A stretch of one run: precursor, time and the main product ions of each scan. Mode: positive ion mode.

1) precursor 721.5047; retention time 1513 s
721.4951 100
704.5627 14
703.6339 50
702.6262 23
685.5309 8
675.5327 6
663.3818 13
661.3289 37
647.4619 6
641.1213 4
637.2424 7
636.3376 6
633.4062 5
595.3959 32
591.4380 6
573.8308 4
531.4077 7
521.4773 4
489.3958 6
477.2449 4
469.4733 4
397.2095 32

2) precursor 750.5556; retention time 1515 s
733.5848 100
732.7516 82
731.9328 30
723.6459 10
720.7096 12
715.6861 53
714.4749 19
703.8058 9
693.2748 13
692.4175 47
690.6257 28
689.7106 16
676.5376 16
666.1356 9
665.2598 38
663.5589 19
662.8989 16
619.4592 10
578.6288 12
575.3909 15
506.5295 11
341.2455 12

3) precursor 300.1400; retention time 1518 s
282.9874 100
282.1973 99
268.1256 10
265.1400 19
258.9261 14
255.0616 9
254.1043 12
244.1041 11
242.0381 28
241.2287 9
240.0999 6
225.1667 11
224.0178 9
220.2375 8
206.9619 14
167.8561 10
167.0230 7
160.8815 5
137.9364 6
122.9366 7
109.0282 8
95.0185 6

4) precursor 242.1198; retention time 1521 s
225.0972 42
224.1151 96
215.1628 5
201.0351 4
200.1740 30
199.1248 6
196.1989 16
184.0860 21
183.0938 17
182.0269 100
180.1404 7
169.9600 6
169.1411 20
164.0672 10
154.1992 8
144.0553 4
140.0428 5
137.9969 7
127.9781 8
123.0910 9
110.1298 6
58.0307 5

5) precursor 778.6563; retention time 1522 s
666.6861 15
617.3488 13
534.8036 12
477.9815 13
258.1683 11
255.0512 15
253.0370 66
239.0579 69
237.0424 100
221.0477 50
176.8318 13
119.9109 10
109.9290 13
94.0220 14

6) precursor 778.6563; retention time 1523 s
763.8396 1
763.1259 1
762.4547 2
761.5641 19
760.7773 12
759.9130 1
743.4859 100
741.8481 1
731.4514 6
646.5641 1

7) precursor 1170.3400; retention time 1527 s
1152.7642 100
1151.8143 85
1110.8546 16
1110.0166 47
1108.9797 7
1098.1854 8
1096.0868 11
1080.2609 13
1057.7645 9
1054.2976 14
1038.8759 7
1037.9471 7
1033.6962 9
1022.0678 11
966.5568 8
953.9661 9
927.9311 7
926.9837 8
893.9318 7
883.7021 7
836.5521 8
814.6267 11

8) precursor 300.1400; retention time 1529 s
284.7743 17
283.2416 100
282.2448 36
265.2848 6
264.1852 15
258.1924 18
254.1147 15
245.1708 8
241.7507 13
240.8608 13
239.9262 15
226.0589 23
225.1710 10
222.9936 9
210.1406 23
199.1769 10
189.0779 7
186.0105 5
181.1732 28
116.0354 7
108.0919 6
71.9212 6

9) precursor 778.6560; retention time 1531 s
760.5698 12
662.9147 12
612.6057 14
556.6005 12
424.0898 12
271.0493 20
253.0374 53
250.3041 12
239.0577 46
237.0422 100
225.0046 15
221.0479 60
218.1781 12
210.9395 11
209.0116 18
185.8129 12
180.0399 11
171.1200 13
131.8679 15
96.9121 15

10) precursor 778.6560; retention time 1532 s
763.7429 2
762.8798 2
761.5323 23
760.7032 12
759.9175 1
743.4583 100
741.8911 1
731.4764 5
713.4241 1

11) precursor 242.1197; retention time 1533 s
225.0758 35
224.0902 100
207.1954 6
206.1512 6
200.1003 11
199.1716 9
198.0755 6
196.1600 23
188.0993 5
184.9948 8
183.9854 13
183.0057 13
181.9955 88
179.2071 9
172.0814 5
169.0515 11
165.0529 4
156.1388 11
142.1823 6
139.0379 7
125.1496 4
106.0788 4

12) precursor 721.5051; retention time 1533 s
706.1978 9
661.4423 15
595.3369 96
549.3201 13
469.1948 100
397.2697 19
385.1768 8
372.1657 13
371.1635 14
357.1442 13
343.0539 35
335.2410 9
259.8527 9
255.1183 13
234.7502 8
197.0766 19
181.0833 16
137.0570 14
123.0417 22
93.9822 9

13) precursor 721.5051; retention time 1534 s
704.6340 23
703.4057 97
694.3300 5
686.5568 10
685.2351 14
675.6179 6
665.3528 8
663.3273 8
662.0916 7
661.3232 52
647.4937 7
645.5803 7
636.3307 12
633.2998 8
595.2463 100
591.3128 17
589.3267 6
573.3303 6
469.1523 13
397.2445 15
373.0482 5
311.1763 5

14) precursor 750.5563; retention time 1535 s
711.7573 93
661.5731 100
509.0044 97
396.4381 77
396.3980 85
376.9689 99
348.0195 82
232.2884 90
132.9904 82
119.8915 85
109.1025 78
100.8752 80

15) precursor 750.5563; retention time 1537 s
733.6016 58
732.5040 100
731.5000 11
723.4092 18
716.5349 12
715.4840 45
714.7831 34
693.5137 11
692.4922 30
690.6586 37
689.7783 13
676.4042 12
673.5269 17
665.2459 19
663.5278 42
662.6322 22
653.7010 15
632.4833 11
519.4686 12
507.4884 64
493.4177 17
479.4247 27

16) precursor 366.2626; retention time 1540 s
348.2184 100
308.1546 45
306.1377 44
284.2947 75
227.2078 43
199.1295 43
144.0702 43
144.0643 39
129.0916 40
124.1189 53
101.8610 46
97.0999 43
95.0846 55
91.9209 47

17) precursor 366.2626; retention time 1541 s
349.2499 47
348.2646 100
338.2158 8
331.1655 12
324.2063 8
322.3400 10
320.3341 7
309.2577 5
308.2193 12
307.1560 12
306.2517 20
293.3146 5
292.3376 12
281.9277 7
281.0516 7
279.2287 17
278.1932 8
265.1776 7
253.2695 7
223.1132 5
194.2152 6
179.1123 5

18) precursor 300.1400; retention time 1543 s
283.2004 83
282.2860 100
272.2045 3
254.3019 14
245.0137 9
241.0527 21
240.1952 7
227.2801 11
215.1916 4
212.1687 10
207.9244 3
196.8489 8
182.0683 12
169.9927 4
159.0606 5
153.0650 3
150.9426 11
135.0619 5
127.0195 4
123.0236 4
114.1522 24
91.1047 2

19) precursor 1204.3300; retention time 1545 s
1187.0898 15
1185.9657 19
1144.8408 7
1143.8379 7
505.1158 30
504.0248 24
503.0324 44
431.1486 37
430.1466 40
429.0211 100
415.0691 7
357.0822 19
356.0726 19
355.1548 55
343.1111 8
342.1213 12
341.0852 29
325.0229 6
298.9815 11
283.0923 8
281.0473 52
266.9968 9

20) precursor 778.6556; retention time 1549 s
691.2980 12
544.0607 13
511.8789 11
508.5338 12
472.7003 12
397.7971 15
271.0471 17
255.0529 21
253.0368 58
239.0582 62
237.0429 100
227.0232 15
221.0478 76
184.9843 15
119.1355 10

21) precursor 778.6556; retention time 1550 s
762.6988 3
761.5372 26
760.5251 12
743.5806 100
742.9123 13
731.4730 8
646.5941 1

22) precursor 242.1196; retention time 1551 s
225.1438 46
224.1557 97
223.2806 16
214.1387 12
207.1963 8
206.0112 7
201.2068 9
199.9784 32
196.1396 11
195.1133 6
184.1037 8
183.0671 17
182.0116 100
178.0556 9
169.0963 10
168.1703 18
164.1046 6
156.8794 9
154.1761 7
142.0878 7
126.0604 6
114.0874 7

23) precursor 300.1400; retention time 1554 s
283.1758 100
282.2735 49
270.2953 11
254.3105 7
247.2879 7
245.2133 8
242.9476 14
239.9971 9
226.2411 4
224.2012 6
213.8541 7
205.2138 12
199.9750 8
180.9010 4
153.1080 19
127.9441 12
124.0341 7
123.1161 13
114.0362 21
110.1214 8
101.1125 17
99.0260 13

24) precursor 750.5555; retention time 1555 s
593.1790 84
470.3258 84
465.4594 92
394.0683 91
327.6587 81
322.2839 100
322.1436 81
320.9216 90
265.1077 89
255.9201 90
254.8927 92
220.0426 82
135.1130 75
131.0632 83
128.0912 69
119.8622 81

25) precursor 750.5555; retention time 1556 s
750.5624 100
741.0656 4
733.6980 14
732.7357 33
731.9662 5
715.5513 31
714.4370 6
712.1273 3
704.4915 5
692.3265 7
690.5754 10
689.8753 3
687.2974 5
673.2551 4
665.3150 10
663.3427 11
607.3394 3
520.0413 4
507.4634 10
493.5400 4
479.3569 5
451.2924 3

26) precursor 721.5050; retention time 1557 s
657.6038 3
605.3756 3
595.3354 100
549.3169 3
535.6617 2
524.7346 2
469.1952 86
460.5054 2
423.9094 2
375.1542 3
372.1642 4
371.1619 3
357.2484 2
343.0546 35
289.2641 2
281.1729 2
255.1207 2
211.0968 2
197.0788 2
181.0827 3
137.0563 3
123.0407 3

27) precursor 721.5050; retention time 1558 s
721.5077 31
704.5675 4
703.5967 11
702.7481 6
686.5319 1
685.5319 4
663.3900 2
661.4560 9
647.4033 3
636.4793 2
633.4321 2
607.3397 1
596.3231 4
595.2878 100
591.4678 3
557.4650 2
515.1286 2
477.2539 1
469.2277 12
397.1843 2
387.2808 2
343.1373 2

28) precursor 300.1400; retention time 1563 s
292.2119 17
283.0942 100
282.1611 97
281.2401 23
266.1634 13
263.9598 30
242.1330 39
241.0232 18
240.1832 29
227.9457 14
224.1077 25
218.0863 13
186.1135 11
184.1745 16
172.0451 23
167.9937 22
165.0932 20
156.9964 24
156.0883 19
153.0889 29
113.9802 11
108.9792 11

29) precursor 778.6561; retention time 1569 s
736.1293 12
575.6923 13
522.7794 11
493.2213 13
485.8739 11
353.2095 10
283.9963 10
283.1108 12
271.0505 17
253.0376 52
239.0585 38
237.0428 100
225.0054 15
221.0479 95
209.0103 22
193.0172 12
141.0910 9
121.8515 11
107.9828 11

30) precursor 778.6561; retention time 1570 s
763.2356 3
762.2656 3
761.5684 24
760.7800 13
759.9792 1
743.6053 100
742.9838 12
731.5776 8
646.5191 1

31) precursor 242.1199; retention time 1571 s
225.0971 67
224.0480 100
207.1882 9
206.1010 18
200.1449 6
198.1330 4
197.0974 5
196.0616 7
185.1093 8
184.0970 15
182.9726 29
182.0569 77
169.1049 19
166.0777 7
164.0710 6
154.0896 5
130.1229 5
128.1378 7
122.0825 5
109.1030 7
98.0707 11
81.0787 5

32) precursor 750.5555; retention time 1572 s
750.5594 100
733.6024 32
732.6311 38
731.9232 12
723.9053 5
715.5678 39
714.4960 6
704.5967 6
703.5225 6
692.4214 12
690.5892 23
687.6265 6
686.6005 6
676.4431 5
665.3544 18
663.5038 12
646.6343 5
620.4631 5
619.2992 7
507.4299 8
479.2865 8
239.1504 6

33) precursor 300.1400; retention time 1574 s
283.2974 100
264.1976 2
241.1559 28
239.9826 41
228.1163 3
227.1515 9
224.1070 4
218.0315 2
213.1130 4
195.2094 12
193.1307 9
189.7837 4
181.0733 4
170.1110 14
164.1424 2
159.1091 4
152.0030 6
151.0675 4
137.0579 8
134.1408 3
114.0245 3
109.1129 2

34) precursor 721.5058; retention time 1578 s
719.4172 6
718.5226 6
595.3355 100
553.3611 6
549.3089 8
469.1957 77
372.1645 7
371.1609 16
362.7648 6
357.1488 12
343.0538 34
314.2832 6
255.1202 7
251.1246 8
237.1118 6
223.0950 6
211.0942 9
197.0777 12
181.0834 8
142.8342 7
123.1165 7
123.0411 16

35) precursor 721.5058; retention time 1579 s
704.4634 17
703.5425 46
702.5999 11
686.5057 4
684.7114 5
677.6027 4
675.5467 4
663.4867 5
662.7484 7
661.4673 23
660.7422 5
647.5729 4
637.1556 3
636.2702 11
633.5146 6
596.3498 3
595.2220 100
591.2875 4
533.4404 4
469.0994 21
441.0882 3
343.1089 3

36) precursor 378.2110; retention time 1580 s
361.2089 51
360.2488 100
343.1011 12
342.2039 10
337.0426 11
336.0833 9
322.3011 8
321.2496 11
320.2346 13
319.1149 9
318.0814 18
293.0349 13
141.1134 12
137.0497 10
123.0858 17
115.0605 9
113.0433 14
111.1286 14
101.0563 13
99.0496 9
97.0233 9
85.0556 9

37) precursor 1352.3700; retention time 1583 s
1335.0527 21
1333.9280 20
1317.8158 10
1292.2609 11
1291.4497 8
505.0245 14
504.1133 18
502.9547 33
431.0545 35
430.0268 46
429.0228 100
415.9744 7
414.9986 8
357.0190 21
355.9484 29
354.9903 98
342.9569 13
341.9727 19
340.8690 48
326.8311 13
324.9009 12
280.9555 24

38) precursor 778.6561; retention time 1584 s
535.4688 24
521.4557 37
519.4453 11
507.4403 51
285.2433 9
271.0483 19
255.0534 26
253.0374 41
243.0147 10
239.0579 61
237.0424 100
227.0223 17
225.0088 12
221.0476 91
219.2109 11
209.0111 19
137.1313 10
135.1162 13
123.1166 10
121.1009 16
109.1013 12
95.0851 13

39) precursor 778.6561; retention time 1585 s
762.6201 2
761.5055 24
760.6631 10
759.9490 1
743.4733 100
731.4082 6
713.4016 1
535.4573 2
521.3688 2
507.3502 5

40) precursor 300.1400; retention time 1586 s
283.0964 100
282.1151 89
265.1989 12
257.9606 22
254.3038 9
245.1233 14
241.0193 24
226.8589 7
220.9502 6
216.1269 7
213.9962 3
200.1678 22
195.0948 3
153.0189 5
151.8205 9
113.9126 11

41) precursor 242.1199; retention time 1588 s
225.1689 28
224.2052 100
214.8356 9
207.2451 10
200.1828 23
198.2182 7
196.2306 19
195.0172 4
183.1877 36
182.0894 93
169.1353 29
168.1321 9
167.0259 6
165.1957 4
163.9434 7
155.1952 6
153.9952 6
153.0995 6
139.0676 6
125.0554 4
123.1069 5
113.9476 8

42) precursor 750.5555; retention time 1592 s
741.7437 11
733.6650 47
732.6234 100
731.7680 9
715.6947 42
714.8647 19
704.5560 10
691.6580 18
690.2910 50
687.6970 20
676.3316 11
665.5055 13
663.3989 16
646.5297 8
636.3865 9
632.7935 10
629.4433 8
620.5182 12
587.3197 10
575.5671 9
369.3468 8
338.3110 8

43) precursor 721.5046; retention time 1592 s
595.3358 100
535.3575 8
481.3633 11
478.1604 9
469.1949 76
387.2085 9
385.1865 13
372.9200 9
372.1640 13
371.1631 14
357.1485 18
343.0522 33
255.1201 11
239.0913 9
217.2531 8
197.0768 12
195.0984 12
181.0833 15
159.9263 9
137.0572 15
123.0415 10
103.9618 8

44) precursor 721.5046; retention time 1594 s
704.4614 28
703.6086 54
702.8042 29
686.7576 8
685.5808 14
675.6732 7
663.4719 8
661.4935 38
660.8462 6
647.5156 17
636.5373 10
616.9385 6
595.2574 100
591.3998 15
549.0651 8
533.3535 9
531.2363 8
477.1885 9
469.2294 12
465.3688 10
342.3840 6
296.9734 8

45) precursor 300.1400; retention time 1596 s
283.3106 91
282.1707 100
259.0442 15
245.1624 12
242.1254 24
241.1431 7
239.0885 12
237.0405 12
229.9177 5
216.7495 5
214.9802 7
200.1647 6
198.1118 20
187.9766 11
180.9904 6
156.0822 26
149.0780 9
135.1147 16
123.0812 14
114.1125 11
98.1327 8
87.8702 6

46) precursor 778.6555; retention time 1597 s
756.6869 7
696.5986 7
554.9399 7
551.5637 7
534.4298 8
507.4332 13
491.3467 8
465.4378 9
348.7889 7
271.0461 16
255.0524 25
253.0379 43
243.0168 9
239.0582 58
237.0426 100
227.0241 12
225.0064 13
221.2741 8
221.0483 81
209.0105 22
171.1201 11
149.9895 8

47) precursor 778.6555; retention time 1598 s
763.3418 2
762.4030 2
761.5185 20
760.6174 13
743.4911 100
731.4456 7
507.5012 1

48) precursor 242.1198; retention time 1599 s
225.1016 41
224.2661 100
223.2206 12
207.1608 14
205.8562 17
200.0721 27
199.1304 8
194.9830 5
185.1329 6
184.2244 9
183.0280 15
182.0671 84
172.1564 5
156.1255 7
154.1439 13
140.0984 6
139.0431 6
137.9385 9
137.1419 5
127.9227 5
122.1587 7
98.0508 8

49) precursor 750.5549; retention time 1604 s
741.3232 11
736.6791 8
733.4581 42
732.5787 100
731.7362 23
717.0760 11
715.6103 39
714.4948 13
712.4953 9
692.8082 8
691.9600 10
690.6772 11
689.9863 8
687.5461 24
666.2761 8
665.3463 26
664.4760 10
663.4280 42
662.7908 22
581.3835 8
565.5994 10
338.1061 8

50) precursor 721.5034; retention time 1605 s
605.3679 22
595.3354 100
587.0803 12
547.9692 14
469.1966 89
404.1661 13
385.1746 20
371.1613 36
357.1470 20
343.0570 27
255.1212 28
250.9316 17
211.0924 18
197.0798 19
195.1006 17
181.0851 23
123.0411 44

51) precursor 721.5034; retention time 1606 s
704.5618 39
703.5289 66
702.5269 22
694.5994 14
686.6664 14
685.6041 13
684.4080 10
675.6036 14
672.5124 11
665.4910 9
663.4533 14
661.3399 86
647.4848 9
645.4572 10
636.2719 24
633.5372 9
596.3046 11
595.3148 100
593.3550 13
591.3521 13
469.2946 13
356.9233 9

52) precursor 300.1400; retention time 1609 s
300.1396 86
284.2521 12
283.1851 100
282.1612 45
264.1081 7
258.2490 10
256.0914 12
254.0143 18
242.1034 31
241.0872 9
240.0246 17
227.0428 8
208.0960 6
190.0893 9
187.1570 11
170.9254 16
168.0667 6
156.0117 16
149.0806 5
131.0756 12
127.9920 22
114.1007 12

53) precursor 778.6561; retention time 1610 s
562.6204 8
426.2266 9
378.7015 7
278.8967 8
271.0475 14
264.7150 7
255.0523 23
253.0374 56
251.2045 9
239.0578 69
237.0424 100
227.0232 15
225.0066 18
223.2794 8
221.0477 96
209.0115 26
193.0163 12
185.8906 7

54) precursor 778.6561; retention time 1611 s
764.2780 1
763.2145 2
762.5851 2
761.5701 25
760.5821 11
743.5971 100
742.9309 15
731.5301 6

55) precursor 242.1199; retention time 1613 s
225.1678 42
224.2095 67
200.7733 7
200.0484 10
199.2352 7
198.1680 10
196.2219 14
184.0678 19
183.0111 20
182.0602 100
181.1513 12
179.2295 6
169.1066 24
166.2069 7
165.1412 5
157.1072 6
155.1464 6
154.1102 8
142.0901 8
138.0334 10
128.0945 7
98.1064 15

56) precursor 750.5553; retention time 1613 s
679.2491 71
670.3076 100
636.6050 84
530.4774 78
471.6854 84
321.9229 66
309.0672 73
277.2268 73
272.9224 80
260.8829 77
208.9302 70
207.9110 71
138.0564 67
136.8241 65
98.0987 70
96.9158 68
95.9900 73

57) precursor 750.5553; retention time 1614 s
741.8133 46
733.5663 64
732.7213 100
731.9187 36
715.6801 59
714.9608 18
714.0170 32
692.5949 39
690.5060 40
689.7974 23
687.8372 18
675.9899 17
665.6696 21
664.5217 15
663.4113 43
620.4208 21
590.4080 18
546.3504 17
507.5337 14
382.2968 14
345.1711 18
189.2423 15

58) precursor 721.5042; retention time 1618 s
642.0747 18
595.3350 100
469.1944 77
371.1611 34
325.9362 15
282.9386 16
271.2149 19
235.1247 18
195.0986 39
193.0852 20
181.0843 22
180.1904 17
171.0257 17
147.0081 17
138.9341 15
123.0408 39
112.8935 14

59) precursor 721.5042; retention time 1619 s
721.4977 100
704.5560 17
703.6030 38
702.8090 20
686.6660 10
685.4330 9
675.4798 5
662.5536 6
661.5450 29
660.8651 13
657.6976 5
647.4608 11
643.6528 8
636.3195 5
633.4396 6
617.2438 5
606.7695 5
595.2109 45
591.3485 11
533.2751 6
477.2523 9
443.2846 5

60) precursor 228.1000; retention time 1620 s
211.1157 55
210.0625 100
200.1912 21
193.1773 8
191.9938 54
187.0140 15
186.0905 20
182.1892 12
180.2128 6
175.1528 9
170.0991 47
169.0348 22
168.1565 19
167.1170 8
166.0169 5
165.2086 4
138.1409 15
130.1261 5
126.0760 13
112.0529 4
111.0890 10
110.0224 7

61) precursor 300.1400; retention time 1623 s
283.2193 100
282.0140 62
264.1518 17
255.1794 13
254.1773 12
247.2802 10
246.1945 5
245.1086 14
239.9949 25
237.0331 8
226.2489 10
221.9562 17
216.0868 7
212.2254 11
207.9342 11
195.0903 5
158.9456 11
156.1451 25
113.9251 14
113.1371 7
99.0261 10
89.0563 4

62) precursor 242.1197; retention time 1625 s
225.0894 64
224.0576 100
210.1278 5
207.1599 10
200.0373 29
197.1988 10
196.1471 25
184.0951 28
183.0443 10
181.9990 93
180.1352 7
178.9986 5
170.0778 8
169.0373 27
168.1043 9
165.0359 9
164.2141 7
143.1055 8
142.1617 7
140.0122 12
109.9302 5
97.0970 5

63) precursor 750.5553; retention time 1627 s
733.4545 78
732.6087 100
731.8536 45
720.5384 12
715.5369 42
714.6316 19
707.5800 11
706.6615 14
692.3696 20
691.3973 26
690.5155 34
689.8437 13
688.4832 14
687.4788 36
665.2207 35
663.3986 63
620.3297 34
614.2198 24
607.0770 14
401.3208 11
355.2404 11
337.2430 15

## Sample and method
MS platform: LTQ Velos ETD
Method: lipidomics LC-MS/MS positive mode
Run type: blank
Dataset: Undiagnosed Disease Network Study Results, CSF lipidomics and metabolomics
